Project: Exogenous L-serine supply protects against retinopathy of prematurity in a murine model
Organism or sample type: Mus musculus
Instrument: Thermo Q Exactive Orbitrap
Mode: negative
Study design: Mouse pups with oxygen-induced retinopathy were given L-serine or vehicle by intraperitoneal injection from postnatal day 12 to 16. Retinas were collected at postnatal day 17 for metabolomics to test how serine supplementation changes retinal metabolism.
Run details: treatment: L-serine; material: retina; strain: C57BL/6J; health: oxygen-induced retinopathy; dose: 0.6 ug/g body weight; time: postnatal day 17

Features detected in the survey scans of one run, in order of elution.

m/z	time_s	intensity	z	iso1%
294.9922	936	1.8e4	-	-
398.0385	936	1.7e4	-	-
417.9917	936	1.6e4	-	-
328.0470	936	1.4e4	-	-
380.0279	938	9.4e4	1	13
362.0174	938	7.2e4	1	11
146.0444	938	6.5e4	-	-
424.0348	938	2.7e4	-	-
685.0946	938	2.6e4	1	47
418.0286	938	2.2e4	-	-
646.2524	938	2.1e4	1	40
632.2367	938	2.1e4	1	37
402.9835	938	1.9e4	-	-
258.0608	938	1.8e4	-	-
350.0253	938	1.1e4	-	-
319.9564	939	6.4e4	1	13
301.9548	939	3.7e4	-	-
320.1619	939	3.5e4	1	23
418.0379	939	2.7e4	-	-
320.1681	939	2.2e4	-	-
78.3851	939	1.2e4	-	-
126.9036	941	8.2e4	-	-
358.0170	941	5.4e4	-	-
364.0250	941	4.5e4	1	22
274.1400	941	1.6e4	-	-
84.0078	941	1.5e4	-	-
149.0455	941	1.2e4	-	-
338.9873	942	3.1e4	-	-
440.0196	942	2.0e4	-	-
379.9989	942	1.9e4	-	-
462.0018	942	1.5e4	-	-
386.0070	942	1.3e4	-	-
190.9702	943	1.4e4	-	-
140.0103	947	1.3e4	-	-
256.8945	953	1.5e4	-	-
273.8821	953	1.2e4	-	-
235.9523	957	1.7e4	-	-
87.0075	958	2.2e4	-	-
171.0663	958	1.7e4	-	-
132.0553	960	4.9e4	-	-
175.0612	960	1.5e4	-	-
183.9986	960	1.5e4	-	-
172.9972	961	1.3e4	-	-
118.0496	962	1.4e4	-	-
138.0659	964	1.1e4	-	-
120.0189	965	2.5e4	-	-
167.9819	968	1.9e4	-	-
168.9792	969	1.4e4	-	-
147.0284	971	3.8e4	-	-
94.9958	971	2.7e4	-	-
188.9643	971	1.7e4	-	-
244.9598	971	1.7e4	-	-
168.9473	972	1.4e4	-	-
172.9151	973	1.8e4	-	-
148.9717	973	1.3e4	-	-
162.9586	976	2.2e4	-	-
197.9925	976	1.9e4	-	-
196.9275	976	1.8e4	-	-
172.9160	976	1.7e4	-	-
156.9428	978	4.1e4	-	-
234.9311	978	1.9e4	-	-
210.9125	978	1.5e4	-	-
147.0661	978	1.4e4	-	-
228.9306	978	1.1e4	-	-
145.0505	979	4.6e4	-	-
91.0289	979	3.7e4	-	-
163.0611	979	3.5e4	-	-
233.9230	979	3.5e4	-	-
122.0346	979	2.8e4	-	-
133.0505	979	2.2e4	-	-
90.0085	979	2.2e4	-	-
134.0345	979	2.0e4	-	-
159.0662	979	2.0e4	-	-
175.0613	979	1.6e4	-	-
222.9136	979	1.4e4	-	-
177.0768	979	1.2e4	-	-
194.9384	980	7.8e4	-	-
120.0553	980	2.2e4	-	-
204.9119	980	1.6e4	-	-
156.9536	980	1.6e4	-	-
304.9267	980	1.3e4	-	-
162.0659	980	1.3e4	-	-
172.0615	980	1.2e4	-	-
94.9628	982	2.6e4	-	-
176.9278	982	1.7e4	-	-
311.9005	982	1.2e4	-	-
155.9455	983	8.5e4	1	11
256.9599	983	2.3e4	-	-
313.9298	983	1.3e4	-	-
294.8870	983	1.2e4	-	-
292.8904	985	8.1e4	-	-
310.9009	985	5.7e4	-	-
195.0496	985	5.6e4	1	9
156.9429	985	3.8e4	-	-
94.9961	985	2.9e4	-	-
293.8899	985	1.7e4	1	23
198.9897	985	1.4e4	-	-
136.9351	985	1.1e4	-	-
134.9717	986	3.2e4	-	-
234.9201	986	2.2e4	-	-
